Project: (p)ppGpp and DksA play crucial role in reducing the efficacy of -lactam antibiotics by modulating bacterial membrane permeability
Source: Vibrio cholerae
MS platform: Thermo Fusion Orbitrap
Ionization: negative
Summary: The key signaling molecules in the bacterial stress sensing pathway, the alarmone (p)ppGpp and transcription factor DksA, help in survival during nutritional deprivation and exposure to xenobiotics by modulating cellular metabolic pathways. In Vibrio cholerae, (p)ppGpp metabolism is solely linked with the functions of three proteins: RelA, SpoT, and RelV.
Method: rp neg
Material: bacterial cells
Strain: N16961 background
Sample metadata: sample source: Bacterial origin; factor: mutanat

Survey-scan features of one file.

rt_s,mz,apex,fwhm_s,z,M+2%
680,451.039,8.6e3,66,-,-
680,343.000,7.7e3,67,-,-
680,351.200,7.4e3,32,-,-
680,396.992,7.0e3,18,-,-
680,567.007,6.8e3,23,-,-
680,415.021,6.7e3,21,-,-
680,631.020,6.6e3,14,-,-
680,540.992,6.5e3,36,-,-
680,397.011,6.5e3,72,-,-
680,463.022,6.3e3,41,-,-
680,545.024,6.3e3,23,-,-
680,375.006,6.2e3,16,-,-
680,463.002,6.0e3,23,-,-
680,178.994,5.8e3,28,-,-
680,374.990,5.8e3,14,-,-
680,299.016,5.6e3,25,-,-
680,613.012,5.4e3,30,-,-
680,377.004,5.0e3,14,-,-
680,577.032,4.9e3,23,-,-
680,627.028,4.6e3,27,-,-
680,559.021,4.5e3,12,-,-
682,349.242,3.7e4,12,1,-
682,307.195,1.2e4,13,-,-
682,255.026,1.1e4,110,-,-
682,271.001,1.0e4,34,-,-
682,419.032,9.4e3,50,-,-
682,386.990,9.2e3,96,-,-
682,676.457,9.1e3,12,-,-
682,188.998,8.5e3,96,-,-
682,145.923,7.8e3,37,-,-
682,314.988,7.3e3,51,-,-
682,252.991,7.3e3,96,-,-
682,432.992,7.2e3,33,-,-
682,257.005,6.6e3,81,-,-
682,399.009,6.3e3,19,-,-
682,267.006,6.1e3,64,-,-
682,426.982,6.0e3,26,-,-
682,411.008,5.9e3,9,-,-
682,550.996,5.7e3,30,-,-
682,551.013,5.6e3,9,-,-
682,220.984,5.4e3,41,-,-
682,584.998,5.2e3,9,-,-
682,266.990,5.1e3,29,-,-
682,529.011,4.9e3,19,-,-
684,777.596,1.8e4,28,1,-
684,685.482,1.7e4,37,1,-
684,387.026,1.4e4,94,-,-
684,218.989,1.3e4,41,-,-
684,338.989,1.1e4,66,-,-
684,289.008,9.8e3,101,-,-
684,302.987,9.7e3,62,-,-
684,303.007,9.6e3,44,-,-
684,269.002,9.1e3,30,-,-
684,367.020,8.6e3,76,-,-
684,146.987,8.1e3,128,-,-
684,674.477,8.1e3,16,-,-
684,572.998,7.7e3,41,-,-
684,743.488,7.4e3,23,-,-
684,565.012,6.7e3,19,-,-
684,389.005,6.6e3,87,-,-
684,515.014,6.4e3,25,-,-
684,511.020,6.3e3,14,-,-
684,236.996,6.2e3,39,-,-
684,380.999,6.1e3,11,-,-
684,356.979,5.8e3,39,-,-
684,267.010,5.8e3,62,-,-
684,495.008,5.6e3,46,-,-
684,535.001,5.6e3,34,-,-
684,431.033,5.4e3,14,-,-
684,195.005,5.0e3,28,-,-
684,543.008,5.0e3,16,-,-
684,529.030,4.9e3,14,-,-
685,283.001,1.1e4,32,-,-
685,383.015,8.7e3,83,-,-
685,595.022,8.1e3,28,-,-
685,517.011,7.8e3,41,-,-
685,502.995,7.3e3,32,-,-
685,356.999,7.0e3,24,-,-
685,287.033,6.8e3,51,-,-
685,388.986,6.4e3,19,-,-
685,324.991,5.5e3,16,-,-
685,511.002,5.3e3,14,-,-
685,299.012,5.2e3,14,-,-
685,633.036,4.7e3,29,-,-
687,369.035,8.7e3,94,-,-
687,274.996,7.4e3,55,-,-
687,348.993,6.9e3,32,-,-
687,255.006,6.3e3,55,-,-
687,399.026,6.0e3,16,-,-
687,513.018,6.0e3,39,-,-
687,516.993,5.4e3,18,-,-
687,353.024,5.1e3,7,-,-
689,788.418,1.2e4,41,-,-
689,692.504,9.1e3,27,-,-
689,269.212,7.7e3,18,-,-
689,533.005,6.5e3,43,-,-
689,579.027,5.7e3,20,-,-
689,322.977,4.4e3,28,-,-
691,170.987,1.1e4,108,-,-
691,382.995,8.2e3,37,-,-
691,551.260,8.2e3,7,-,-
691,669.017,5.0e3,11,-,-
691,400.986,4.6e3,20,-,-
692,337.544,1.8e4,18,-,-
692,117.108,7.6e3,16,-,-
692,318.982,7.4e3,67,-,-
692,84.925,7.4e3,11,-,-
692,391.652,5.5e3,11,-,-
694,339.123,2.9e4,20,-,-
694,339.279,2.1e4,21,-,-
694,339.137,9.9e3,13,-,-
694,548.999,5.9e3,18,-,-
694,688.269,5.0e3,16,-,-
696,339.259,1.9e4,13,-,-
696,117.936,5.1e3,18,-,-
696,300.152,4.4e3,11,-,-
698,435.252,3.1e4,9,-,-
698,339.142,2.0e4,14,-,-
698,354.219,1.4e4,36,-,-
698,339.271,1.3e4,9,-,-
698,118.927,1.2e4,76,-,-
698,339.266,8.9e3,16,-,-
698,728.449,7.4e3,13,-,-
698,231.006,6.4e3,20,-,-
698,135.895,6.3e3,16,-,-
698,285.001,5.7e3,12,-,-
698,381.018,5.2e3,14,-,-
698,235.004,5.1e3,7,-,-
700,353.142,2.8e4,7,-,-
700,339.275,2.5e4,11,-,-
700,253.217,2.1e4,9,-,-
700,665.440,1.6e4,44,-,-
700,136.892,1.6e4,23,-,-
700,355.195,1.6e4,16,-,-
700,339.128,1.5e4,20,-,-
700,132.942,1.5e4,59,-,-
700,730.503,1.5e4,41,1,-
700,155.010,1.4e4,52,-,-
700,429.017,5.5e3,11,-,-
701,114.934,1.9e4,80,-,-
701,159.007,1.7e4,94,-,-
701,293.176,1.4e4,23,-,-
701,340.863,7.7e3,11,-,-
701,337.549,7.5e3,18,-,-
701,391.226,7.4e3,36,-,-
701,204.989,6.9e3,14,-,-
701,365.024,5.0e3,27,-,-
703,99.926,3.6e4,82,-,-
703,367.231,2.4e4,18,1,-
703,117.919,2.4e4,62,-,-
703,82.954,2.1e4,43,-,-
703,133.923,1.7e4,60,-,-
703,475.175,1.4e4,25,-,-
703,162.999,1.4e4,103,-,-
703,207.005,8.0e3,76,-,-
703,84.951,7.4e3,23,-,-
703,117.925,6.7e3,21,-,-
703,464.998,6.3e3,34,-,-
703,870.461,5.8e3,20,-,-
703,431.032,4.9e3,9,-,-
705,469.158,2.9e4,16,-,-
705,98.939,2.1e4,64,-,-
705,180.989,2.0e4,101,-,-
705,94.995,1.3e4,105,-,-
705,300.992,1.2e4,121,-,-
705,336.994,1.2e4,29,-,-
705,453.180,1.1e4,20,-,-
705,127.001,9.9e3,106,-,-
705,133.008,7.4e3,74,-,-
705,269.006,7.3e3,85,-,-
705,331.002,7.1e3,53,-,-
705,128.997,6.9e3,103,-,-
705,379.001,6.6e3,18,-,-
705,205.009,5.7e3,18,-,-
705,240.974,5.7e3,14,-,-
705,205.029,5.6e3,39,-,-
705,734.506,5.4e3,14,-,-
705,497.005,4.5e3,11,-,-
707,113.926,3.6e4,69,-,-
707,702.508,3.0e4,23,-,-
707,759.518,1.7e4,21,1,-
707,593.304,1.6e4,7,-,-
707,294.982,1.5e4,112,-,-
707,802.473,1.5e4,23,1,-
707,91.014,1.3e4,37,-,-
707,424.178,1.3e4,21,-,-
707,204.993,1.1e4,53,-,-
707,230.986,1.0e4,27,-,-
707,236.999,9.5e3,50,-,-
707,451.002,9.3e3,92,-,-
707,401.005,9.2e3,103,-,-
707,397.159,9.1e3,14,-,-
707,537.146,8.4e3,11,-,-
707,465.018,7.8e3,96,-,-
707,112.971,7.5e3,18,-,-
707,399.010,7.5e3,7,-,-
707,772.453,7.2e3,22,-,-
707,92.996,7.2e3,69,-,-
707,387.115,6.7e3,78,-,-
707,265.011,6.7e3,29,-,-
